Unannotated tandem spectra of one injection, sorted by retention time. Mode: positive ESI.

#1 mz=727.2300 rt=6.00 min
M/Z	abundance %
542.481	18
543.482	17
543.501	29
666.494	11
667.489	100
725.533	12

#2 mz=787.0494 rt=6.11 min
M/Z	abundance %
184.074	22
185.080	3
186.074	2
475.798	2
478.329	5
546.528	3
550.322	3
550.339	3
603.473	2
623.499	1
623.524	1
658.925	1
708.466	3
727.477	5
751.581	1
757.510	1
784.515	1
787.055	100

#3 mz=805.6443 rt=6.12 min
M/Z	abundance %
184.073	100
622.489	11
746.485	12
782.572	8
787.621	5

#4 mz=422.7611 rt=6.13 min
M/Z	abundance %
163.014	10
259.096	4
295.193	9
367.195	100
405.328	6
419.254	8
422.767	27

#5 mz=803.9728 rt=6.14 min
M/Z	abundance %
184.073	81
185.077	8
413.267	14
782.566	100
783.572	84
784.581	6

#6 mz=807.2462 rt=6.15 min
M/Z	abundance %
125.001	5
184.074	100

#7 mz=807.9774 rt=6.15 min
M/Z	abundance %
125.001	7
184.074	100
185.077	33
804.974	11

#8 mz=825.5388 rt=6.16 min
M/Z	abundance %
184.075	6
185.079	1
478.270	2
478.326	12
550.325	11
623.502	4
697.428	5
766.500	1
767.554	1
767.586	1
785.435	5
806.556	6
807.547	2
807.573	3
808.571	6
808.607	3
822.861	1
825.539	100

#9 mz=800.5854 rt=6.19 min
M/Z	abundance %
184.073	17
740.572	2
758.568	2
759.573	1
782.569	11
783.570	13
784.574	4
800.574	100

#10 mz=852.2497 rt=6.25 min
M/Z	abundance %
281.049	7
341.017	5
342.025	5
343.015	9
355.066	25
356.072	8
357.066	20
371.098	8
371.113	6
372.101	12
373.094	16
429.087	9
430.096	7
445.117	12
446.120	6
447.123	8
817.205	13
852.245	100

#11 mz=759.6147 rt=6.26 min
M/Z	abundance %
86.098	4
125.000	10
184.073	100
184.850	4
184.962	7
185.075	36
497.343	4
757.135	18

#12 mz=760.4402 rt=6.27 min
M/Z	abundance %
125.000	5
184.073	100
185.076	24
186.077	6

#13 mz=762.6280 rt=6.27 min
M/Z	abundance %
124.999	4
184.073	100
185.076	48
186.078	52
187.082	15

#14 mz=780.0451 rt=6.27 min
M/Z	abundance %
184.073	50
185.076	5
758.568	93
759.571	100
760.576	20

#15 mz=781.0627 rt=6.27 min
M/Z	abundance %
146.983	13
184.073	85
185.076	15
186.080	5
465.240	4
575.503	16
575.527	7
597.485	74
598.496	6
721.480	100
758.574	44
759.567	77
759.614	5
760.577	61
761.578	37

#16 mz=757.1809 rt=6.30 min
M/Z	abundance %
125.001	4
184.073	100
185.075	9

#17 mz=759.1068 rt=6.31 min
M/Z	abundance %
86.098	5
125.000	10
184.073	100
756.135	7

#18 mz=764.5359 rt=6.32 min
M/Z	abundance %
579.534	100
623.502	43
764.536	61

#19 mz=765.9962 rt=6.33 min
M/Z	abundance %
579.534	13
580.537	100
624.504	26

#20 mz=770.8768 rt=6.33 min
M/Z	abundance %
184.073	11
579.534	14
580.537	19
581.541	100
753.554	8

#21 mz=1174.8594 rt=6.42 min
M/Z	abundance %
184.073	5
746.570	11
747.576	6
758.573	7
784.584	100
785.588	18
806.561	7
1174.859	15

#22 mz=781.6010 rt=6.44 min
M/Z	abundance %
184.074	28
185.076	3
579.537	4
598.480	2
722.487	4
758.575	11
759.570	19
760.574	13
761.581	4
764.537	2
781.592	100

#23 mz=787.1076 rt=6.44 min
M/Z	abundance %
125.001	4
184.074	100
185.077	29
186.079	11
772.581	5
784.584	7

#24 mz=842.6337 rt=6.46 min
M/Z	abundance %
184.073	15
784.584	100
842.635	20

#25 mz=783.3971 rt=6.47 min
M/Z	abundance %
184.073	100
185.073	7
576.523	6
597.478	5
722.487	7
747.484	8
758.563	18
759.568	11
766.573	4
780.558	14
781.539	6
781.554	10

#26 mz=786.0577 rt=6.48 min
M/Z	abundance %
125.000	6
184.073	100
185.076	25
783.057	6

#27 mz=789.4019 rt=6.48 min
M/Z	abundance %
184.074	100
185.076	26
186.078	21
730.486	12
731.602	14
758.566	21
758.583	11
759.561	23
772.597	21
773.583	29
774.581	29
775.587	14
776.599	9
784.585	39
785.590	86
786.578	23
786.607	12
787.587	35

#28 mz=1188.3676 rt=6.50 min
M/Z	abundance %
184.074	10
766.569	4
772.582	12
773.585	10
784.584	100
785.590	29
786.588	8
806.564	10
807.572	9
808.584	34
1188.355	22

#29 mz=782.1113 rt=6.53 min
M/Z	abundance %
184.073	100
502.321	11
579.515	5
722.471	8
731.610	20
734.544	10
734.578	10
735.556	4
735.578	8
753.586	6
758.570	4
759.562	4
760.564	6
761.562	7
772.578	19
772.613	10
773.580	18
774.583	10

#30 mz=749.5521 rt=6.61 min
M/Z	abundance %
364.261	40
365.264	29
385.273	77
386.276	100
508.283	4
509.285	7
608.510	39
731.521	6

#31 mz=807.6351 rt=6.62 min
M/Z	abundance %
184.073	51
185.078	3
624.500	5
748.497	9
784.590	2
786.597	3
807.630	100

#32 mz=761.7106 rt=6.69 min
M/Z	abundance %
125.000	9
184.074	100
184.962	6
185.076	41
759.146	18

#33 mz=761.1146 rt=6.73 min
M/Z	abundance %
125.001	7
184.074	100
758.140	5

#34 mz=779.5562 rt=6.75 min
M/Z	abundance %
184.075	7
478.328	10
504.346	13
577.528	2
596.545	2
637.548	5
638.547	6
638.578	2
651.436	4
720.531	4
739.462	2
760.584	14
760.617	1
761.574	8
762.598	3
770.612	3
777.078	1
779.564	100

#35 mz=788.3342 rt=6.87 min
M/Z	abundance %
125.000	4
184.074	100
185.077	18

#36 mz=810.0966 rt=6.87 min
M/Z	abundance %
184.074	100

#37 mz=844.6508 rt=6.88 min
M/Z	abundance %
184.073	14
786.599	100
844.641	25

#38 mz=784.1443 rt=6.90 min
M/Z	abundance %
184.073	100
765.617	5

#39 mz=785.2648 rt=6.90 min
M/Z	abundance %
184.074	100
185.076	9
502.319	5
766.675	5

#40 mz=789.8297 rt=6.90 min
M/Z	abundance %
184.073	100
185.076	46
186.078	33
787.077	7

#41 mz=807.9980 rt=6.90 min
M/Z	abundance %
184.073	68
185.076	5
786.597	100
787.600	94

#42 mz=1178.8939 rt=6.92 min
M/Z	abundance %
184.073	6
786.597	100
787.600	14
788.611	11

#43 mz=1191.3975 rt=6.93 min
M/Z	abundance %
184.073	6
786.599	100
787.599	13
808.579	8
809.584	9
810.596	52
1191.386	10

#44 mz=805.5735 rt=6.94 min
M/Z	abundance %
86.093	1
184.073	6
502.325	12
506.359	11
506.379	5
521.295	1
603.522	2
603.544	6
663.441	8
664.257	1
665.446	4
745.509	1
765.474	4
782.606	2
786.606	8
787.610	4
788.613	1
805.570	100

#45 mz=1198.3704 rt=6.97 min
M/Z	abundance %
184.073	7
786.599	57
787.600	83
788.603	53
789.608	19
1198.369	100

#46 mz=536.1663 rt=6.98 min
M/Z	abundance %
147.065	13
149.044	8
207.029	4
221.086	9
281.050	100
299.064	22
326.966	17
341.018	11
415.035	31
503.109	38
519.138	29
536.168	80

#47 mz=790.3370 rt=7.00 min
M/Z	abundance %
184.073	100
185.076	23
186.078	16
603.531	7
649.524	5
744.598	8
770.608	6
771.612	4
774.598	49
774.657	4
775.594	36
775.620	28
776.577	10
776.605	39
786.599	83
787.606	90
788.609	41

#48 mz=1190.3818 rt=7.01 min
M/Z	abundance %
184.074	6
721.572	4
746.600	11
747.613	3
771.617	3
774.591	7
774.610	7
775.592	4
786.598	61
787.586	10
787.613	7
788.601	4
796.616	3
808.582	22
812.615	11
813.618	6
814.602	3
1190.368	100

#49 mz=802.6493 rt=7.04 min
M/Z	abundance %
184.074	68
185.075	9
603.532	4
742.582	10
744.589	100
774.600	52
775.598	34
786.600	11
792.598	4

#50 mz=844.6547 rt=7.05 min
M/Z	abundance %
184.074	16
786.598	100

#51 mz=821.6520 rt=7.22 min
M/Z	abundance %
184.074	51
185.077	7
762.598	9
763.599	100

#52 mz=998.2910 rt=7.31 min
M/Z	abundance %
223.063	1
267.002	1
281.053	4
297.084	1
299.060	2
341.020	4
355.069	19
371.101	22
415.042	2
429.088	12
445.120	12
503.109	8
519.134	3
593.147	1
947.208	1
963.248	9
998.285	100

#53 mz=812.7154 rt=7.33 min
M/Z	abundance %
125.001	5
184.074	100
185.077	33
794.657	14
810.055	8

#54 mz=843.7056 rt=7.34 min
M/Z	abundance %
184.073	22
785.646	100
787.611	8

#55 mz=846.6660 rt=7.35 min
M/Z	abundance %
184.073	25
788.614	100

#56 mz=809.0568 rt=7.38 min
M/Z	abundance %
184.073	58
579.539	4
580.540	13
624.576	9
625.519	6
625.571	66
667.561	5
721.558	10
748.556	9
749.568	100
783.631	7
785.657	6
788.614	22

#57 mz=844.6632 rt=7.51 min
M/Z	abundance %
184.074	13
369.352	9
664.630	4
682.636	5
785.548	31
786.601	100
814.644	5

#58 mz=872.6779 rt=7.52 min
M/Z	abundance %
184.073	14
814.634	100

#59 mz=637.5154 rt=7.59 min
M/Z	abundance %
297.149	14
548.417	6
563.442	20
577.435	17
619.508	100
637.515	11

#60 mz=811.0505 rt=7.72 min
M/Z	abundance %
184.072	9
626.586	7
627.584	54
750.575	11
751.579	100

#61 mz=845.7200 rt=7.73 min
M/Z	abundance %
184.073	21
787.666	100
845.722	12

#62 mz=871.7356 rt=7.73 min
M/Z	abundance %
184.073	16
813.683	100
871.742	12

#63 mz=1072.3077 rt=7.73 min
M/Z	abundance %
221.082	2
223.061	2
266.996	1
281.053	3
299.062	1
341.020	6
355.069	18
371.105	15
415.046	2
429.090	11
445.123	12
503.102	5
519.136	3
667.181	1
741.201	1
813.698	1
1037.268	14
1072.306	100

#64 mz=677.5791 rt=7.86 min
M/Z	abundance %
59.063	32
59.078	6
253.255	5
287.314	3
309.230	3
379.276	5
379.292	6
579.504	6
579.533	47
619.556	30
660.297	12
660.516	8
677.576	100

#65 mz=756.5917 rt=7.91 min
M/Z	abundance %
184.072	3
337.273	40
420.320	17
615.570	16
641.586	2
756.584	100

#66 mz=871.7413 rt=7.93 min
M/Z	abundance %
184.073	19
813.679	100
871.734	12

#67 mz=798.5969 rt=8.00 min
M/Z	abundance %
149.025	22
167.034	10
184.072	17
261.149	8
279.160	8
391.281	100
600.612	7
798.587	29

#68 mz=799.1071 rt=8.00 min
M/Z	abundance %
149.023	33
167.031	8
184.072	29
279.148	18
339.292	12
391.282	100
657.578	16
739.062	17
799.100	4

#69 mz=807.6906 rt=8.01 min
M/Z	abundance %
184.073	2
387.296	1
619.527	1
624.625	8
666.589	1
696.312	1
748.619	17
748.703	1
807.689	100

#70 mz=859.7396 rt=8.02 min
M/Z	abundance %
184.073	19
801.682	100

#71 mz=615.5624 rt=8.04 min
M/Z	abundance %
313.274	8
314.278	19
315.281	18
316.281	9
339.291	8
340.295	19
341.295	23
342.301	10
578.527	9
579.529	12
580.524	100
598.543	9
615.568	30

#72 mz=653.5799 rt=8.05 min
M/Z	abundance %
59.063	47
355.292	3
618.545	3
620.512	35
653.578	100

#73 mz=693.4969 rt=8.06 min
M/Z	abundance %
295.195	4
295.206	4
313.206	4
321.211	25
339.217	9
377.240	7
395.249	3
631.446	3
633.475	63
693.502	100

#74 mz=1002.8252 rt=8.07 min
M/Z	abundance %
149.024	13
167.035	5
279.159	7
313.273	11
339.287	10
391.284	100
577.518	74
595.529	6
612.555	52
1002.833	19

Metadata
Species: Homo sapiens
Study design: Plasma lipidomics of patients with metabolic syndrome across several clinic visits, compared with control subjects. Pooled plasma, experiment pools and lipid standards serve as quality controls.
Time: visit 4
Clinical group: metabolic syndrome
Material: plasma
Data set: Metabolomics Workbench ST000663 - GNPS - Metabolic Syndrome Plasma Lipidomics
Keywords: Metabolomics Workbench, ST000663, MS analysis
